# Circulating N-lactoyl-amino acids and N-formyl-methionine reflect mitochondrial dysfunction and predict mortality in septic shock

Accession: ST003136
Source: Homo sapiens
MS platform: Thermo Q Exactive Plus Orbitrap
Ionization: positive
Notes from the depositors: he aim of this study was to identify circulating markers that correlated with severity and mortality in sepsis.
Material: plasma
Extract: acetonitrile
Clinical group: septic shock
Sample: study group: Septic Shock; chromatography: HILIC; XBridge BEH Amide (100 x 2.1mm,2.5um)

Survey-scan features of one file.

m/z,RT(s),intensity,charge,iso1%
629.153,410,3.1e5,-,-
162.112,410,2.5e5,-,-
314.896,410,2.0e5,-,-
731.731,410,1.9e5,2,89
315.272,410,1.6e5,-,-
959.188,410,9.6e4,-,-
160.133,410,8.2e4,-,-
110.021,410,4.3e4,-,-
315.095,411,8.5e5,-,-
122.081,411,5.0e5,-,-
346.020,411,2.6e5,-,-
351.013,411,2.1e5,-,-
104.992,411,2.1e5,-,-
229.118,411,1.6e5,-,-
344.014,411,1.4e5,-,-
276.119,411,1.2e5,-,-
268.103,411,9.0e4,-,-
355.113,411,5.9e4,-,-
310.132,411,5.3e4,-,-
315.458,411,5.0e4,-,-
450.994,411,4.7e4,-,-
87.046,411,4.7e4,-,-
266.160,411,4.6e4,-,-
407.214,412,1.7e5,-,-
191.091,412,7.6e4,-,-
145.061,412,7.2e4,-,-
117.066,412,6.8e4,-,-
178.090,412,6.8e4,-,-
403.084,412,6.4e4,-,-
997.135,412,6.3e4,-,-
286.104,412,6.1e4,-,-
363.036,412,5.3e4,-,-
329.201,413,1.1e6,1,8
473.149,413,7.0e5,1,14
451.167,413,4.8e5,1,19
451.203,413,3.2e5,1,22
351.188,413,1.4e5,-,-
256.300,413,1.2e5,-,-
250.111,413,1.2e5,-,-
375.188,413,9.2e4,-,-
228.232,413,6.5e4,-,-
328.198,413,6.3e4,-,-
226.107,413,6.0e4,-,-
315.162,413,5.8e4,-,-
263.088,413,5.7e4,-,-
284.054,413,5.7e4,-,-
312.156,413,5.6e4,-,-
263.124,413,4.6e4,-,-
288.004,413,4.4e4,-,-
191.103,414,8.6e5,1,8
282.058,414,5.3e5,-,-
128.954,414,4.5e5,-,-
375.008,414,3.7e5,1,14
317.056,414,3.5e5,-,-
667.099,414,2.2e5,1,26
99.055,414,2.2e5,-,-
351.213,414,1.6e5,-,-
651.135,414,1.2e5,-,-
159.113,414,9.9e4,-,-
302.020,414,8.9e4,-,-
364.141,414,8.3e4,-,-
387.151,414,8.2e4,-,-
81.045,414,7.9e4,-,-
408.180,414,6.9e4,-,-
481.132,414,6.5e4,-,-
174.087,414,5.9e4,-,-
324.149,414,5.7e4,-,-
309.129,414,4.9e4,-,-
435.029,414,4.6e4,-,-
343.192,415,1.2e6,-,-
114.091,415,5.4e5,-,-
419.177,415,2.6e5,1,14
315.019,415,1.2e5,-,-
318.130,415,1.2e5,-,-
315.149,415,7.8e4,-,-
342.189,415,7.6e4,-,-
132.077,415,6.6e4,-,-
437.187,415,5.9e4,-,-
110.060,415,5.1e4,-,-
350.229,417,1.5e5,-,-
135.096,417,5.4e4,-,-
301.170,418,6.6e5,-,-
75.055,418,4.6e5,-,-
157.061,418,3.6e5,-,-
337.142,418,2.9e5,1,14
522.203,418,1.5e5,-,-
129.102,418,1.1e5,-,-
689.082,418,9.3e4,-,-
331.147,418,7.0e4,-,-
356.249,418,6.9e4,-,-
705.048,418,5.8e4,-,-
673.116,418,4.8e4,-,-
111.092,418,4.5e4,-,-
337.062,419,8.9e5,1,13
84.044,419,5.5e5,-,-
359.043,419,3.9e5,-,-
347.017,419,3.1e5,-,-
241.070,419,3.0e5,-,-
176.103,419,1.3e5,-,-
381.026,419,1.2e5,-,-
396.990,419,1.2e5,-,-
137.071,419,1.1e5,-,-
239.139,419,9.1e4,-,-
93.045,419,6.2e4,-,-
194.103,419,6.1e4,-,-
403.007,419,5.7e4,-,-
156.083,419,5.5e4,-,-
375.018,419,5.3e4,-,-
711.063,419,5.3e4,-,-
239.106,419,5.1e4,-,-
660.082,419,5.0e4,-,-
124.039,419,4.9e4,-,-
332.193,420,1.1e5,-,-
157.074,421,9.6e4,-,-
716.724,421,7.1e4,2,81
156.071,421,6.3e4,-,-
247.140,423,2.6e5,-,-
297.175,423,1.3e5,-,-
219.134,423,1.2e5,-,-
73.076,423,1.1e5,-,-
132.085,423,1.0e5,-,-
99.067,423,8.3e4,-,-
198.037,423,8.2e4,-,-
211.069,423,8.1e4,-,-
457.010,423,7.6e4,-,-
192.050,423,6.5e4,-,-
227.064,423,6.4e4,-,-
108.056,423,6.3e4,-,-
478.993,423,5.2e4,-,-
177.087,424,9.1e5,-,-
315.186,424,8.6e5,1,7
291.155,424,3.1e5,1,11
707.742,424,9.6e4,2,67
171.076,424,9.6e4,-,-
324.165,424,9.3e4,-,-
430.162,424,8.9e4,-,-
390.982,424,8.0e4,-,-
314.182,424,6.0e4,-,-
698.029,424,5.5e4,-,-
682.063,424,5.2e4,-,-
128.954,426,8.2e5,-,-
527.158,426,1.1e5,-,-
284.995,426,1.1e5,-,-
375.099,426,7.0e4,-,-
370.999,426,6.7e4,-,-
358.107,426,5.9e4,-,-
543.132,426,5.0e4,-,-
88.076,428,4.9e5,-,-
192.033,428,4.2e5,-,-
124.087,428,2.5e5,-,-
193.010,428,1.7e5,-,-
131.053,428,1.2e5,-,-
214.032,428,7.6e4,-,-
271.090,428,5.1e4,-,-
412.964,428,4.8e4,-,-
257.074,429,2.0e5,-,-
241.026,429,4.8e4,-,-
233.150,430,9.1e5,1,11
148.061,430,2.9e5,-,-
182.081,430,1.2e5,-,-
225.123,430,1.2e5,-,-
298.052,430,1.1e5,-,-
144.102,430,1.0e5,-,-
88.022,430,4.3e4,-,-
204.134,431,8.1e5,1,10
263.013,431,6.0e5,1,6
120.066,431,3.0e5,-,-
278.987,431,2.9e5,-,-
255.047,431,1.8e5,-,-
359.125,431,1.6e5,-,-
120.011,431,1.5e5,-,-
166.086,431,1.2e5,-,-
146.027,431,1.0e5,-,-
735.713,431,1.0e5,2,85
106.050,431,9.4e4,-,-
120.081,431,7.9e4,-,-
80.523,431,6.7e4,-,-
122.027,431,5.9e4,-,-
134.027,431,5.8e4,-,-
223.045,431,5.7e4,-,-
80.579,431,5.3e4,-,-
238.092,431,4.6e4,-,-
104.071,433,4.1e5,-,-
114.066,433,4.0e5,-,-
109.060,433,3.3e5,-,-
196.010,433,3.1e5,-,-
93.065,433,2.8e5,-,-
133.061,433,2.3e5,1,9
226.116,433,1.9e5,-,-
85.040,433,1.8e5,-,-
132.102,433,1.0e5,-,-
281.049,433,9.6e4,-,-
242.090,433,8.9e4,-,-
188.092,433,7.7e4,-,-
386.124,433,6.2e4,-,-
130.159,433,6.0e4,-,-
289.072,433,5.5e4,-,-
261.077,433,4.5e4,-,-
177.999,433,4.5e4,-,-
276.156,434,1.1e5,-,-
